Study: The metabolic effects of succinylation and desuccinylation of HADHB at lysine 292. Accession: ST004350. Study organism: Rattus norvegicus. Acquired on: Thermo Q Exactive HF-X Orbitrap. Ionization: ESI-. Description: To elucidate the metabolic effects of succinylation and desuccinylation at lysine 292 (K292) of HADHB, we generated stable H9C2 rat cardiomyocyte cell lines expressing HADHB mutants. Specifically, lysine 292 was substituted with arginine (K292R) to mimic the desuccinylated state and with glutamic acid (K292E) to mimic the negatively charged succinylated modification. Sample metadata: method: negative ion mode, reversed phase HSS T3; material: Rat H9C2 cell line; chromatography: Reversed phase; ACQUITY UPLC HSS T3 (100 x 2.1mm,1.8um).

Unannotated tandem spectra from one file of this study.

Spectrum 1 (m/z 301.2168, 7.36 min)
59.013 : 4, 78.958 : 100, 134.987 : 3, 217.073 : 10
257.226 : 2, 282.996 : 5, 283.206 : 9, 284.990 : 12
285.135 : 5, 301.218 : 88

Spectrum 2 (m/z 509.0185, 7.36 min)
78.958 : 100, 91.021 : 5, 96.959 : 7, 116.927 : 4
152.994 : 8, 223.029 : 9, 225.004 : 4, 226.996 : 13
280.236 : 6, 281.246 : 12

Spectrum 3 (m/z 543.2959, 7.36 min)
59.013 : 100, 78.958 : 23, 79.956 : 13, 80.964 : 16
96.959 : 15, 96.968 : 16, 99.925 : 11, 116.927 : 13
152.995 : 8, 200.858 : 14

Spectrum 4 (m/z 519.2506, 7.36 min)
61.987 : 15, 78.958 : 57, 79.956 : 54, 80.964 : 100
95.951 : 19, 96.959 : 73, 99.925 : 12, 116.927 : 72
152.995 : 17, 519.258 : 25

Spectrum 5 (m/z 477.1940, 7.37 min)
80.964 : 3, 96.959 : 3, 99.925 : 9, 100.933 : 62
101.933 : 3, 115.919 : 100, 116.919 : 4, 116.927 : 11
172.953 : 4, 281.246 : 5

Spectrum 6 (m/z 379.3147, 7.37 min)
78.958 : 1, 79.956 : 1, 80.964 : 3, 96.959 : 32
112.936 : 2, 122.975 : 1, 299.258 : 1, 337.135 : 1
361.203 : 1, 379.317 : 100

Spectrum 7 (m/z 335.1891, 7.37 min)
79.956 : 71, 80.964 : 100, 82.960 : 3, 96.959 : 81
111.929 : 1, 227.203 : 1, 291.200 : 2, 335.190 : 87

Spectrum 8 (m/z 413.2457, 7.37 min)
59.013 : 10, 78.958 : 100, 79.956 : 9, 80.964 : 11
96.959 : 7, 99.925 : 6, 100.003 : 4, 100.933 : 16
115.920 : 38, 116.928 : 5

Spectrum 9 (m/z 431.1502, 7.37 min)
78.958 : 77, 79.956 : 3, 80.964 : 12, 96.968 : 100
149.009 : 2, 226.997 : 5, 227.052 : 6, 282.996 : 5
283.057 : 4, 398.972 : 2

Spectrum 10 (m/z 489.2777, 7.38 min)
61.987 : 3, 78.958 : 12, 79.956 : 9, 80.964 : 14
96.959 : 20, 269.250 : 4, 283.109 : 100, 284.113 : 7
391.317 : 8, 489.277 : 13

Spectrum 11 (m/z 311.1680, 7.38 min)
74.024 : 1, 96.959 : 1, 170.003 : 1, 183.012 : 19
184.019 : 4, 197.027 : 1, 198.034 : 1, 311.168 : 100

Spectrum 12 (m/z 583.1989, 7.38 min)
78.958 : 29, 80.964 : 3, 84.990 : 3, 99.925 : 8
100.933 : 32, 115.920 : 100, 116.927 : 43, 152.994 : 4
223.029 : 3, 226.997 : 5

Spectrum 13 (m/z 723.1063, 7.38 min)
78.958 : 68, 91.021 : 51, 116.927 : 27, 149.010 : 40
152.995 : 37, 165.039 : 46, 223.026 : 78, 225.006 : 57
311.167 : 39, 325.183 : 100

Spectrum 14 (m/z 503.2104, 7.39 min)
61.987 : 3, 78.958 : 4, 79.956 : 6, 80.964 : 12
96.959 : 8, 99.925 : 8, 100.933 : 34, 115.920 : 100
116.919 : 4, 116.927 : 9

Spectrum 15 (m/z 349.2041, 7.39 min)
79.956 : 100, 80.964 : 71, 82.960 : 5, 96.959 : 59
99.925 : 4, 268.932 : 6, 304.911 : 20, 305.216 : 5
317.180 : 4, 349.205 : 73

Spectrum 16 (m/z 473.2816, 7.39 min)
78.958 : 1, 79.956 : 3, 80.964 : 4, 96.959 : 1
106.980 : 1, 205.158 : 11, 267.114 : 3, 457.247 : 4
458.254 : 1, 473.286 : 100

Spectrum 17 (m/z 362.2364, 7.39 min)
79.956 : 17, 80.964 : 9, 96.959 : 6, 106.980 : 8
122.975 : 1, 124.006 : 6, 254.249 : 1, 296.258 : 1
298.276 : 1, 362.239 : 100

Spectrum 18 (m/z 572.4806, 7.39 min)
61.987 : 5, 78.958 : 19, 79.956 : 21, 80.964 : 22
83.049 : 5, 96.959 : 100, 116.927 : 5, 122.975 : 5
305.083 : 7, 368.052 : 6

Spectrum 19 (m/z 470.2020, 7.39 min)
61.987 : 4, 78.958 : 3, 79.956 : 5, 80.964 : 4
99.925 : 6, 100.933 : 34, 115.920 : 100, 116.920 : 4
116.927 : 3, 132.905 : 8

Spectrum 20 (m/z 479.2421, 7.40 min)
78.958 : 16, 80.964 : 22, 96.959 : 48, 99.925 : 17
100.933 : 13, 115.919 : 27, 116.927 : 53, 281.246 : 30
283.262 : 100, 479.239 : 37

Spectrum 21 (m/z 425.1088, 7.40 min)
80.964 : 9, 83.049 : 7, 96.959 : 6, 99.925 : 100
115.920 : 8, 218.973 : 10, 325.182 : 6, 361.147 : 63
362.150 : 8, 425.113 : 41

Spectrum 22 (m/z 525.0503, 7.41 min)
78.958 : 100, 80.964 : 2, 96.959 : 2, 116.927 : 4
149.009 : 2, 152.995 : 3, 223.029 : 3, 226.996 : 15
297.046 : 1, 301.016 : 3

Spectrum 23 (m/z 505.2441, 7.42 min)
78.958 : 11, 79.956 : 11, 80.964 : 17, 96.959 : 7
100.933 : 32, 115.920 : 100, 116.919 : 6, 116.927 : 10
223.029 : 7, 282.995 : 5

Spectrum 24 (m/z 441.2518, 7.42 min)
79.956 : 8, 80.964 : 5, 96.959 : 77, 115.920 : 5
116.928 : 2, 122.975 : 5, 380.319 : 5, 381.325 : 3
423.153 : 3, 441.253 : 100

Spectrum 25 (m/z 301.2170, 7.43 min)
59.013 : 2, 78.958 : 100, 134.987 : 2, 256.237 : 1
268.961 : 1, 282.995 : 2, 283.206 : 2, 284.995 : 6
301.218 : 19

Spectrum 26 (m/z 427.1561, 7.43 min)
59.013 : 18, 79.956 : 12, 80.964 : 15, 96.959 : 8
99.925 : 94, 100.924 : 11, 100.933 : 34, 115.920 : 100
116.927 : 45, 363.152 : 8

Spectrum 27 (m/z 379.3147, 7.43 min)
79.956 : 1, 80.964 : 2, 95.933 : 1, 96.959 : 11
112.936 : 1, 255.250 : 1, 337.135 : 1, 379.318 : 100

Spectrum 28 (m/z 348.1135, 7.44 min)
79.956 : 62, 80.964 : 81, 96.959 : 41, 99.925 : 100
115.920 : 21, 116.927 : 20, 118.898 : 87, 136.908 : 43
311.131 : 31, 348.115 : 49

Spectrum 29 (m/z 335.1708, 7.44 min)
63.961 : 1, 79.956 : 23, 80.964 : 100, 82.960 : 1
95.933 : 7, 96.959 : 32, 111.929 : 6, 271.210 : 2
291.199 : 1

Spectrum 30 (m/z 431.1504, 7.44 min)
59.013 : 6, 61.987 : 7, 78.958 : 77, 79.956 : 5
80.964 : 18, 96.959 : 15, 96.968 : 100, 226.997 : 5
227.052 : 6, 282.996 : 4

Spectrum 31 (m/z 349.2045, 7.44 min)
79.956 : 100, 80.964 : 72, 96.959 : 99, 99.925 : 30
100.925 : 11, 118.898 : 14, 120.895 : 14, 304.911 : 11
312.131 : 10, 349.205 : 79

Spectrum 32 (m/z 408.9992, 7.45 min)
78.958 : 50, 79.956 : 32, 80.964 : 100, 96.959 : 65
110.983 : 25, 115.919 : 23, 152.982 : 28, 205.072 : 18
255.232 : 93, 391.234 : 32

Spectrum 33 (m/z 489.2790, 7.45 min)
61.987 : 3, 78.958 : 10, 79.957 : 9, 80.964 : 13
96.959 : 19, 116.927 : 14, 124.006 : 2, 283.109 : 100
284.113 : 8, 391.318 : 8

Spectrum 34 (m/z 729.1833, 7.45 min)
78.958 : 4, 96.959 : 3, 116.927 : 4, 183.011 : 9
281.246 : 2, 311.167 : 2, 325.182 : 100, 326.186 : 17
327.182 : 4, 339.198 : 3

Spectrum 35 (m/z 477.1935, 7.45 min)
78.958 : 11, 79.956 : 10, 80.964 : 16, 96.959 : 15
99.925 : 12, 100.933 : 41, 115.920 : 100, 116.927 : 19
172.953 : 5, 281.246 : 20

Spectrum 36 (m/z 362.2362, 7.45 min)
79.956 : 17, 80.964 : 11, 94.980 : 1, 96.959 : 6
106.980 : 8, 124.006 : 6, 254.251 : 1, 296.258 : 1
362.239 : 100

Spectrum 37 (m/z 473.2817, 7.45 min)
78.958 : 1, 79.956 : 4, 80.964 : 5, 106.980 : 2
124.006 : 1, 205.158 : 11, 267.113 : 3, 457.246 : 5
458.256 : 1, 473.286 : 100

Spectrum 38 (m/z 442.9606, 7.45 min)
78.958 : 33, 79.956 : 35, 80.964 : 99, 96.959 : 100
98.955 : 17, 99.924 : 19, 100.932 : 29, 115.919 : 92
116.928 : 24, 359.154 : 20

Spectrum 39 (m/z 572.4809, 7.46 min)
61.987 : 10, 78.958 : 38, 79.956 : 32, 80.964 : 48
96.959 : 100, 99.925 : 9, 116.927 : 24, 152.995 : 12
229.212 : 10, 368.042 : 12

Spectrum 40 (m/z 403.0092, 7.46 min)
59.013 : 11, 79.956 : 29, 80.964 : 100, 96.959 : 18
99.925 : 28, 100.933 : 8, 115.920 : 23, 116.927 : 18
227.202 : 10, 289.056 : 17

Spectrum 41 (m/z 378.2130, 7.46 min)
78.958 : 9, 79.956 : 16, 80.964 : 56, 95.933 : 42
96.942 : 9, 96.959 : 64, 106.980 : 20, 124.006 : 36
254.250 : 30, 378.218 : 100

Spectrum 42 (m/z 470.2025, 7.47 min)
61.987 : 24, 78.958 : 4, 79.956 : 6, 80.964 : 7
99.925 : 7, 100.933 : 32, 115.920 : 100, 116.919 : 4
116.927 : 5, 132.905 : 7

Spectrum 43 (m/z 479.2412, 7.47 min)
78.958 : 13, 80.964 : 13, 96.959 : 27, 99.925 : 15
100.933 : 12, 115.920 : 27, 116.927 : 46, 196.038 : 10
281.247 : 16, 283.263 : 100

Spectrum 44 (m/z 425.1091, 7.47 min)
80.964 : 11, 96.959 : 14, 99.925 : 100, 100.933 : 12
115.920 : 32, 116.927 : 9, 120.896 : 9, 218.973 : 8
361.146 : 53, 425.112 : 35

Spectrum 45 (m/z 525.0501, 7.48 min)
78.958 : 100, 80.964 : 2, 96.959 : 2, 99.925 : 1
116.927 : 8, 149.009 : 2, 152.994 : 2, 223.029 : 3
226.996 : 14, 301.016 : 3

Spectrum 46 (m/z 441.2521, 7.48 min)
79.956 : 9, 80.964 : 8, 96.959 : 74, 99.925 : 8
100.933 : 15, 115.920 : 26, 116.927 : 7, 380.319 : 21
381.324 : 11, 441.253 : 100

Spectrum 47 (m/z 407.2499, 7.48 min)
78.958 : 4, 79.956 : 4, 80.964 : 25, 96.959 : 12
110.984 : 3, 124.006 : 3, 147.083 : 9, 167.012 : 3
363.181 : 100, 364.186 : 14

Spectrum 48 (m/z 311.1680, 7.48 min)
98.954 : 1, 170.003 : 1, 183.012 : 19, 184.019 : 4
197.026 : 1, 198.034 : 1, 311.167 : 100

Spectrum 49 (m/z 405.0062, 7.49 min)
79.956 : 22, 80.964 : 100, 95.933 : 37, 96.959 : 74
99.925 : 98, 100.924 : 48, 115.920 : 36, 116.927 : 61
117.927 : 33, 124.006 : 41

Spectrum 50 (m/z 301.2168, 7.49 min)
59.013 : 1, 78.958 : 100, 134.987 : 2, 268.961 : 3
282.996 : 4, 284.990 : 12, 285.994 : 1, 301.218 : 27

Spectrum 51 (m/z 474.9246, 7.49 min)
78.958 : 54, 79.956 : 100, 80.964 : 82, 96.959 : 49
106.980 : 43, 124.006 : 29, 205.158 : 31, 206.162 : 26
269.093 : 21, 458.256 : 20

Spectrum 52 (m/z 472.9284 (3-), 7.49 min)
100.933 : 38, 115.920 : 100, 118.317 : 57, 118.328 : 36
205.158 : 100, 267.113 : 94, 457.254 : 45

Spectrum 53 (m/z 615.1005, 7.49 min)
78.958 : 100, 80.964 : 3, 91.021 : 6, 96.959 : 4
96.968 : 17, 99.925 : 3, 149.009 : 4, 170.987 : 8
223.029 : 20, 226.997 : 25

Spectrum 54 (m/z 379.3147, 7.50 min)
78.958 : 1, 79.956 : 2, 80.964 : 10, 82.960 : 2
96.959 : 9, 106.980 : 3, 112.936 : 1, 124.006 : 5
337.135 : 1, 379.318 : 100

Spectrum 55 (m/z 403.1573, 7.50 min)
79.956 : 7, 80.964 : 21, 96.959 : 6, 99.925 : 100
100.925 : 4, 100.933 : 20, 115.919 : 37, 116.927 : 63
127.956 : 3, 289.052 : 4

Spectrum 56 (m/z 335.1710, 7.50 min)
63.961 : 2, 79.956 : 26, 80.964 : 100, 82.960 : 2
95.933 : 10, 96.959 : 53, 111.929 : 6, 253.219 : 3
255.232 : 3, 271.209 : 3

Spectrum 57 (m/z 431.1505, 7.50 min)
59.013 : 21, 61.987 : 15, 78.958 : 81, 79.956 : 6
80.964 : 24, 96.968 : 100, 115.920 : 10, 116.927 : 8
226.997 : 6, 282.996 : 7

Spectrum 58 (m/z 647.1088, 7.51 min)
74.989 : 10, 78.958 : 26, 91.021 : 59, 96.959 : 16
149.009 : 14, 152.995 : 10, 165.039 : 18, 223.026 : 100
224.027 : 11, 297.047 : 10

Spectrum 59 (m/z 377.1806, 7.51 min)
78.958 : 10, 79.956 : 15, 80.964 : 100, 96.959 : 21
106.980 : 18, 119.976 : 2, 124.006 : 34, 133.991 : 3
226.996 : 3, 344.222 : 3

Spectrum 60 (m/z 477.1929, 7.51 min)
78.958 : 6, 79.956 : 9, 80.964 : 11, 96.959 : 9
99.925 : 9, 100.933 : 33, 115.920 : 100, 116.919 : 4
116.927 : 10, 281.245 : 12
